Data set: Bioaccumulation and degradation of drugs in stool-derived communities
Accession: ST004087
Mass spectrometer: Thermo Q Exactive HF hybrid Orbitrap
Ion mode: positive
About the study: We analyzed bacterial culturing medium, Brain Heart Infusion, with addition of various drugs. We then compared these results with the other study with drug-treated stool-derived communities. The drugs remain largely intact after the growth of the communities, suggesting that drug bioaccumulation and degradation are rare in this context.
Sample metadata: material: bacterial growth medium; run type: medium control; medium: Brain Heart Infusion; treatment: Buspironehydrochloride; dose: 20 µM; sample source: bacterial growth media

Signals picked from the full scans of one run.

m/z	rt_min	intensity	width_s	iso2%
208.097	0.72	1.2e6	5	-
342.075	0.72	8.8e5	4	-
358.234	0.72	7.0e5	4	-
296.069	0.72	5.9e5	4	-
141.983	0.72	5.7e5	13	-
368.903	0.72	5.7e5	2	-
292.030	0.72	5.6e5	4	-
296.033	0.72	5.4e5	2	-
194.081	0.72	4.9e5	5	-
222.972	0.72	4.6e5	2	-
251.185	0.72	3.7e5	8	-
333.057	0.72	3.6e5	2	-
201.069	0.72	3.6e5	5	-
287.197	0.72	3.6e5	6	-
384.250	0.72	3.6e5	3	-
298.176	0.72	3.5e5	7	-
269.150	0.72	3.5e5	7	-
168.063	0.73	3.1e6	2	-
128.071	0.73	2.4e6	6	-
111.020	0.73	1.2e6	8	-
282.145	0.73	5.2e5	5	-
278.014	0.73	3.8e5	2	-
287.160	0.73	3.7e5	6	-
195.113	0.73	3.7e5	5	-
350.150	0.73	3.5e5	2	-
241.170	0.73	2.0e6	3	-
331.915	0.73	1.1e6	3	-
263.999	0.73	8.8e5	3	-
241.027	0.73	7.2e5	2	-
239.139	0.73	7.0e5	8	-
237.123	0.73	6.5e5	5	-
163.087	0.73	6.5e5	7	-
132.066	0.73	6.4e5	4	-
177.102	0.73	6.0e5	4	-
142.123	0.73	5.1e5	9	-
229.012	0.73	5.0e5	2	-
331.138	0.73	3.3e5	5	-
301.048	0.74	7.3e5	4	-
547.279	0.74	4.7e5	3	-
111.056	0.74	3.6e5	6	-
309.145	0.74	3.2e5	5	-
114.055	0.75	2.1e6	5	-
159.113	0.75	1.3e6	7	-
198.113	0.75	1.2e6	9	-
511.255	0.75	1.1e6	5	-
288.134	0.75	6.7e5	6	-
196.058	0.75	5.5e5	3	-
387.203	0.75	4.2e5	5	-
293.148	0.75	3.8e5	6	-
266.150	0.75	3.6e5	7	-
279.159	0.75	3.6e5	5	-
156.066	0.75	4.2e6	3	-
174.076	0.75	2.2e6	3	-
296.135	0.75	7.8e5	6	-
235.108	0.75	6.7e5	7	-
439.132	0.75	5.8e5	2	-
225.142	0.75	4.7e5	3	-
136.022	0.75	4.4e5	4	-
96.045	0.75	3.6e5	5	-
114.092	0.76	1.6e6	13	-
223.988	0.76	7.4e5	13	-
212.092	0.76	6.9e5	6	-
110.522	0.76	5.3e5	11	-
112.018	0.76	3.8e5	5	-
247.108	0.77	7.5e5	4	-
70.066	0.77	6.8e5	12	-
123.092	0.77	4.7e5	8	-
253.118	0.77	4.3e5	4	-
537.535	0.77	3.6e5	5	-
110.020	0.78	4.3e6	5	-
252.123	0.78	7.7e5	4	-
172.956	0.78	3.8e5	7	-
211.144	0.78	3.7e5	7	-
169.076	0.78	4.4e6	4	-
158.081	0.78	2.0e6	5	-
186.981	0.78	1.6e6	19	-
291.155	0.78	1.5e6	6	-
328.915	0.78	1.4e6	8	-
261.145	0.78	1.0e6	5	-
89.507	0.78	7.1e5	4	-
130.159	0.78	6.6e5	8	-
95.061	0.78	6.4e5	12	-
109.076	0.78	6.1e5	7	-
358.057	0.78	5.6e5	4	-
283.165	0.78	4.8e5	6	-
123.048	0.78	4.4e5	4	-
185.128	0.78	4.2e5	3	-
202.107	0.78	4.1e5	7	-
338.342	0.78	3.9e5	5	-
158.154	0.78	3.9e5	8	-
376.059	0.78	3.8e5	5	-
227.995	0.78	3.7e5	2	-
113.071	0.78	3.6e5	7	-
565.567	0.78	3.4e5	7	-
434.195	0.78	3.3e5	3	-
138.995	0.79	3.0e6	16	-
176.092	0.79	2.5e6	2	-
159.969	0.79	2.4e6	14	-
113.964	0.79	1.9e6	12	-
180.102	0.79	1.4e6	3	-
